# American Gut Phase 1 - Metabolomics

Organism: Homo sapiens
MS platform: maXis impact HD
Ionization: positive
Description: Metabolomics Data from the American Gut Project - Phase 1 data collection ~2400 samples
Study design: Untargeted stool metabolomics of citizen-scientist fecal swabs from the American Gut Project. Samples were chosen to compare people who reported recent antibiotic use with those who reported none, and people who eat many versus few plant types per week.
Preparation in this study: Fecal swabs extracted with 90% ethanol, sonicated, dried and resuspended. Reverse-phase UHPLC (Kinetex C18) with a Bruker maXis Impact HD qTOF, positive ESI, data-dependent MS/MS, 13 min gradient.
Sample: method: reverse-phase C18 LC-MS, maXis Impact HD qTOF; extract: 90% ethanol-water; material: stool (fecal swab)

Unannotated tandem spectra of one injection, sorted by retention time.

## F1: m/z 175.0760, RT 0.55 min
84.958|236
87.045|268
104.033|408
119.099|355
130.097|279
131.067|258
157.021|419
157.056|226
163.041|365
173.078|999

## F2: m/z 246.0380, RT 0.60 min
79.054|91
97.075|115
101.072|63
120.084|75
129.055|91
129.113|87
130.046|78
130.094|103
139.009|78
142.125|66
158.020|100
163.001|97
176.051|75
186.112|51
200.128|72
202.106|63
204.006|75
215.919|109
218.992|75
229.156|109
235.040|72
246.037|999

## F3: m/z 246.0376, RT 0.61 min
81.073|136
82.079|73
84.081|76
95.049|85
98.061|95
111.060|95
118.050|85
132.959|57
146.110|82
157.017|79
158.092|76
176.122|98
182.987|54
184.112|92
189.008|95
198.062|101
199.145|76
219.055|104
228.135|60
229.151|98
243.080|60
246.037|999

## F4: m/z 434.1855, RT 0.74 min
85.033|109
127.084|190
153.994|88
159.060|163
166.091|95
169.097|105
195.114|214
201.068|133
202.093|99
207.025|156
210.050|92
216.864|102
244.062|109
269.019|126
351.171|105
353.066|173
358.982|85
372.103|92
380.182|95
392.180|139
406.200|166
434.188|999

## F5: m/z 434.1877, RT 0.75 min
91.058|80
146.169|53
169.097|264
173.084|94
182.128|84
201.072|121
202.073|116
235.050|67
237.057|53
248.025|59
252.857|61
257.120|67
264.957|53
300.110|76
305.085|53
317.144|80
357.067|69
380.697|63
395.056|69
416.171|63
432.187|74
434.190|999

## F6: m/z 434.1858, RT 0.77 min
93.067|86
99.042|86
139.102|141
141.073|120
167.087|80
169.096|260
172.030|98
185.017|89
195.078|77
198.075|83
227.169|77
238.070|123
248.048|89
265.040|104
282.156|95
283.168|92
318.105|86
329.171|77
336.107|92
366.059|86
418.174|116
434.189|999

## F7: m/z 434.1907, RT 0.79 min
125.065|56
127.049|56
145.161|81
155.120|121
159.988|56
169.100|63
201.076|107
202.076|69
204.123|67
215.088|58
220.111|60
230.130|67
232.112|56
247.165|60
269.136|65
284.085|72
306.046|69
340.175|58
361.040|72
368.443|58
393.171|72
434.189|999

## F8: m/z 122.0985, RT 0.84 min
103.056|69
104.058|42
120.077|169
122.096|999

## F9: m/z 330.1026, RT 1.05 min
122.020|67
123.028|67
129.066|72
134.023|72
146.078|88
151.028|81
152.033|67
164.049|69
174.130|88
175.040|76
185.090|76
191.068|117
200.936|95
204.002|69
209.006|76
223.003|67
223.044|999
224.047|134
307.860|76
312.161|69
313.100|105
330.103|131

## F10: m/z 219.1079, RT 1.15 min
90.054|737
116.026|280
124.081|178
166.085|129
178.012|120
184.096|93
194.929|84
198.989|133
202.103|484
215.995|80
217.104|999
219.111|506

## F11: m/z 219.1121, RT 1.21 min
88.041|46
89.972|52
89.987|62
90.055|147
116.036|90
129.000|46
130.026|72
141.072|41
148.062|77
184.010|44
196.915|57
196.945|59
203.967|46
207.114|44
209.067|44
217.104|999
219.112|385

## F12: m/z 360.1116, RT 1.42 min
146.069|70
148.121|120
181.088|340
193.091|147
195.099|190
202.086|113
206.096|141
207.106|138
209.029|116
212.972|104
217.109|98
224.106|999
241.125|77
250.914|86
255.064|98
290.114|83
296.870|77
309.004|86
311.061|74
317.944|104
343.175|89
358.092|74

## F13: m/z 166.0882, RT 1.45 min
75.920|49
84.048|89
107.049|999
125.989|101
142.966|135
166.088|74

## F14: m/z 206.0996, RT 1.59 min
118.065|81
119.069|41
142.064|105
144.081|178
146.062|465
147.058|48
156.908|44
159.091|72
188.014|59
188.071|999
189.076|191
195.943|45

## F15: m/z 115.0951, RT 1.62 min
79.057|679
90.949|256
96.076|435
97.064|230
115.095|999

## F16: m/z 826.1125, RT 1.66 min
186.962|89
188.070|284
191.963|44
205.104|275
222.955|44
255.116|44
351.017|40
351.950|98
375.048|45
466.510|64
472.998|42
477.991|42
479.129|40
540.004|57
558.026|85
621.902|79
622.033|999
623.019|134
623.068|71

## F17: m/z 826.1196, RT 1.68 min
170.059|74
188.071|187
205.099|287
244.192|118
285.119|65
288.928|76
289.947|102
291.941|83
309.957|86
323.133|74
343.014|67
362.891|86
393.977|76
409.105|62
455.981|169
517.057|79
558.300|62
622.027|999
623.019|102
623.046|106
624.042|81
631.117|76

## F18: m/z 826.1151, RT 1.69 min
146.061|55
188.072|362
201.070|49
205.099|311
229.922|61
229.963|81
246.921|49
249.058|97
250.013|67
319.982|73
334.952|51
355.126|53
393.974|63
425.004|53
489.592|55
540.005|79
604.162|49
622.033|999
623.029|222
651.655|49
720.929|65
790.089|57

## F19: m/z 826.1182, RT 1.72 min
118.072|69
144.079|54
149.954|58
188.070|306
189.074|62
205.100|306
295.102|77
299.953|60
433.412|65
482.027|56
499.225|67
514.040|93
559.143|58
622.026|999
623.041|60
644.043|82
652.911|56
664.794|62
728.179|80
740.169|58
749.666|62
757.949|56

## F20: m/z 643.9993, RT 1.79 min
143.074|612
151.117|408
178.102|510
219.189|489
233.079|367
312.084|408
390.079|449
415.044|469
457.129|367
458.123|489
478.993|693
487.059|530
509.479|612
518.014|632
543.014|428
546.523|877
552.065|652
602.018|999
603.008|571
626.122|489
634.022|836
641.006|918

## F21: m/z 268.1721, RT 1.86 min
89.059|234
120.078|136
137.062|240
138.063|246
151.078|195
155.040|130
162.100|285
163.097|136
166.090|117
179.074|117
186.915|169
193.091|292
211.143|149
213.103|136
246.050|149
249.063|104
250.145|999
251.144|234
253.126|169

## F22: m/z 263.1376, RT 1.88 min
222.125|49
261.130|999
263.134|284

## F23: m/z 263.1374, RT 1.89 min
261.132|999
263.137|431

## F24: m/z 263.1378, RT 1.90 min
261.132|999
263.137|321

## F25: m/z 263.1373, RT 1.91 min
261.132|999
263.138|267

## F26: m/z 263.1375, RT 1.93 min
261.132|999
263.137|246

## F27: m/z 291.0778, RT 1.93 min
84.044|67
114.055|72
129.972|88
132.063|64
133.017|152
144.992|85
155.074|107
176.983|75
177.045|102
189.124|102
191.999|72
204.017|96
207.054|134
219.040|83
222.011|69
227.080|72
240.116|88
247.088|69
248.914|128
262.044|120
289.090|999
291.081|836

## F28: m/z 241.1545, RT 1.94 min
89.061|999
89.980|69
90.064|654
91.068|93
102.014|67
110.070|67
113.021|67
130.095|67
133.086|319
134.064|69
134.091|660
135.090|180
168.943|93
178.115|351
185.068|65
196.045|81
199.029|61
221.122|61
222.148|123
223.107|67
239.153|250
241.155|634

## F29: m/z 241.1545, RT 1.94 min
89.060|999
90.065|302
108.073|42
131.130|48
133.086|327
134.090|458
135.089|175
151.101|185
152.103|158
177.111|119
178.120|180
186.821|59
195.120|41
196.127|134
202.077|42
204.761|49
226.095|61
239.149|244

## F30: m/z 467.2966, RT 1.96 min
116.071|310
141.961|59
176.117|50
182.082|71
190.041|62
191.054|62
222.082|57
229.156|999
231.167|114
252.157|84
260.868|75
269.116|57
277.096|73
291.070|71
318.084|91
321.100|78
371.051|52
379.108|68
394.984|68
437.098|57
446.245|55
465.189|84

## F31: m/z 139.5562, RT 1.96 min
95.025|309
95.050|272
100.030|572
100.993|218
113.037|545
114.037|236
116.085|163
117.021|236
118.999|481
124.992|282
126.047|999
135.052|717
137.007|182

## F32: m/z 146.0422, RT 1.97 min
104.032|200
110.067|159
114.973|141
116.962|118
117.039|135
122.016|200
126.041|370
133.017|94
133.033|188
134.941|129
146.043|999

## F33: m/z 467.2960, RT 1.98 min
86.095|160
116.072|544
137.059|89
183.035|80
225.081|68
225.126|61
229.156|999
231.162|71
253.085|68
258.031|65
266.023|80
268.932|74
288.061|61
296.137|65
324.159|68
324.939|95
339.189|65
358.841|80
379.094|92
385.089|120
388.091|105
451.859|65

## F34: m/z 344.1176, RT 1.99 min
120.012|62
136.074|102
146.023|55
162.061|42
166.065|58
175.026|42
179.019|105
181.089|68
194.041|190
205.084|74
206.096|98
207.012|157
207.102|59
209.028|58
221.068|44
221.109|139
229.157|57
237.059|999
238.059|97
325.172|55
326.105|150
327.111|73

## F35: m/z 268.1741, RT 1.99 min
103.038|263
122.035|154
131.072|74
133.086|257
134.096|116
136.054|87
137.062|999
138.064|418
179.071|206
194.015|157
200.054|116
207.124|177
208.106|132
220.098|77
221.103|119
222.067|80
250.107|119
250.146|967
251.143|263
253.130|369
265.120|93
268.177|247

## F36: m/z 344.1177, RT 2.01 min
176.029|46
179.015|63
181.086|156
194.040|93
205.089|117
207.003|41
208.060|44
221.109|56
229.154|46
237.059|999
238.062|103
239.056|58
239.076|50
326.105|128

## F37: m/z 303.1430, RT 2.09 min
80.948|85
86.101|82
97.082|88
105.024|138
110.074|85
121.103|119
130.068|88
136.075|110
152.014|88
169.101|97
184.046|82
198.097|157
201.051|82
201.097|75
211.998|101
230.067|101
244.102|119
245.073|82
278.033|91
281.065|119
301.219|166
303.142|999

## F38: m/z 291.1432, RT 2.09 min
86.097|80
108.045|51
144.102|116
174.067|56
194.092|85
206.080|73
222.103|97
231.102|63
232.133|53
233.072|99
233.094|80
239.112|53
243.174|82
246.115|65
246.141|53
259.123|191
260.116|126
280.073|80
287.165|87
289.155|53
289.183|58
291.144|999

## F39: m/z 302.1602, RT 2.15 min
82.074|381
84.084|444
95.084|460
136.074|507
142.051|333
171.096|349
173.077|523
180.059|381
181.929|539
183.095|571
184.970|349
185.043|412
205.864|523
216.063|444
219.996|412
239.110|444
247.147|428
248.133|381
256.983|999
257.105|365
267.199|523
285.100|603

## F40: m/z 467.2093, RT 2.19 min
133.103|72
139.059|70
141.960|85
143.122|92
145.104|72
150.068|95
162.011|97
191.115|75
210.076|72
213.122|70
248.980|82
263.141|90
289.078|90
305.152|110
335.214|82
397.126|75
403.176|75
408.969|90
417.488|107
464.943|82
465.138|999
467.207|539

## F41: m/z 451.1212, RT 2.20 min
119.067|60
120.083|73
122.070|62
142.941|50
151.120|53
197.130|101
199.074|46
226.072|69
227.123|60
235.117|64
239.084|62
243.128|53
266.120|58
321.117|66
331.112|48
349.979|57
370.194|53
372.252|48
434.085|46
449.152|57
449.228|81
451.124|999

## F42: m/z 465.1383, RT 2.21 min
114.056|82
120.079|73
165.105|103
195.061|73
201.104|82
213.020|73
245.094|123
250.002|76
265.104|103
283.109|82
283.176|108
313.054|82
381.036|79
381.133|91
383.277|88
412.874|85
413.498|91
423.128|94
426.091|79
463.109|94
463.164|82
465.133|999

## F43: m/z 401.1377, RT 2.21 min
158.023|47
163.072|92
163.086|80
175.075|217
176.084|129
177.089|91
187.110|73
191.070|467
192.076|135
204.028|43
206.096|690
207.102|519
208.108|129
215.147|53
219.940|45
222.115|158
237.060|161
251.114|45
265.130|999
266.137|339
314.143|54
336.038|43

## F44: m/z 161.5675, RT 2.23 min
89.065|66
96.889|73
100.029|85
100.991|73
104.030|73
105.072|55
113.038|165
117.044|89
122.042|60
126.045|385
131.048|55
135.048|89
139.054|999
139.982|53
140.053|64
145.018|440
148.058|289
151.047|92
159.034|69
160.057|85

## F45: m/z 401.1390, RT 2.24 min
131.050|64
163.076|102
175.078|309
176.083|122
177.096|59
191.072|387
192.077|152
192.106|99
205.086|62
206.095|508
207.102|788
208.105|76
222.114|303
223.116|67
237.061|112
265.131|999
266.138|450
267.142|64

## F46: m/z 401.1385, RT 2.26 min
175.077|170
176.082|138
191.072|326
206.094|375
207.102|497
208.105|70
222.116|135
237.060|217
265.132|999
266.135|331
267.145|65

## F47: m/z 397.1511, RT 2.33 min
102.016|71
149.025|97
187.147|71
192.078|83
194.029|78
203.069|187
217.089|150
221.990|83
231.095|116
233.083|187
277.103|150
277.129|83
284.156|78
289.099|78
301.110|109
309.946|76
317.108|176
366.998|74
373.974|71
377.119|74
395.166|204
397.149|999

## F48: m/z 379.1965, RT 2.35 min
107.050|48
140.122|83
158.119|59
195.075|46
201.082|56
202.123|41
206.078|45
231.033|41
234.095|46
246.154|64
270.085|65
276.143|41
313.147|41
324.968|48
341.133|49
361.147|108
369.671|45
377.001|49
377.069|54
377.147|118
377.184|75
379.195|999

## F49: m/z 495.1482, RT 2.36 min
116.068|35
151.075|41
156.972|34
185.089|40
189.122|49
193.097|37
231.031|34
231.158|35
241.051|38
246.029|38
251.071|40
272.156|47
284.123|43
295.100|35
340.143|39
375.196|136
415.197|34
417.328|40
474.148|39
478.172|55
493.193|45
495.151|999

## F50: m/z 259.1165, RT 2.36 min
81.071|87
85.101|84
98.100|121
134.077|77
156.187|107
171.028|111
179.075|94
181.098|84
207.059|194
212.090|84
227.901|74
237.103|67
241.047|74
249.047|80
259.116|999

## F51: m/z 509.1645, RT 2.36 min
87.038|80
98.000|70
123.043|169
133.088|254
159.128|110
177.103|70
216.105|100
250.085|75
254.046|70
263.140|82
272.142|70
320.924|77
349.102|90
349.187|150
378.086|112
432.671|80
434.796|142
481.560|75
506.185|100
507.103|70
507.187|90
509.164|999

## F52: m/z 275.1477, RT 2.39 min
99.047|78
109.066|69
117.056|109
138.059|72
155.069|58
158.119|83
174.076|95
194.165|95
212.035|89
224.987|55
227.033|98
244.054|112
246.062|75
251.021|101
255.028|72
257.060|55
273.077|66
275.144|999

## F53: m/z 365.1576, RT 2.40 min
123.068|16
136.075|19
168.069|13
196.097|18
217.108|19
236.070|14
255.001|14
273.131|13
327.120|13
332.048|16
341.024|20
347.161|13
359.030|14
363.161|306
365.159|999

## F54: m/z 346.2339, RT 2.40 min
89.060|450
133.087|436
177.113|188
283.178|46
327.202|999
328.205|270
329.207|52
344.230|49

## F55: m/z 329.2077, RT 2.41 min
89.060|999
90.064|72
133.087|937
134.090|106
177.113|386
178.117|63
221.141|71
239.150|77
283.175|66
327.202|802
329.207|50

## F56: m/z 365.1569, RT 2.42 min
305.158|104
363.162|999
365.158|495

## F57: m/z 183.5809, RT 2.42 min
91.024|45
97.969|93
100.991|94
117.042|97
126.046|178
135.051|103
137.009|57
137.932|47
139.053|256
145.016|104
148.057|168
159.971|44
161.066|999
162.066|97
163.028|174
163.060|63
181.041|105

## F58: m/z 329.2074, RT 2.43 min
89.060|851
90.064|43
133.087|999
134.090|87
177.113|401
178.117|54
221.139|84
239.149|69
283.176|81
327.202|950

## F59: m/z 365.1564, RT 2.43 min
305.158|109
363.164|999
365.161|132

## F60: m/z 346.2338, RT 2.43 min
89.060|512
133.087|477
134.090|45
177.113|183
183.080|63
221.139|44
327.202|999
328.205|346
329.208|43
344.228|46

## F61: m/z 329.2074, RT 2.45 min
89.060|999
90.064|55
133.087|979
134.091|88
177.113|385
178.117|58
221.140|72
239.150|51
283.178|85
327.202|860
329.207|54

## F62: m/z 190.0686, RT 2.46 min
84.085|28
104.033|23
126.045|69
132.047|44
135.052|30
139.053|124
145.053|29
145.099|36
146.058|39
155.043|21
161.033|46
161.066|300
162.071|28
166.946|33
173.070|22
190.067|999

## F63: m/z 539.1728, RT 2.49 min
117.104|30
172.088|28
216.077|30
243.089|156
244.092|55
377.147|673
378.078|28
378.149|122
419.229|123
435.219|30
437.239|38
536.220|28
537.182|43
539.174|999
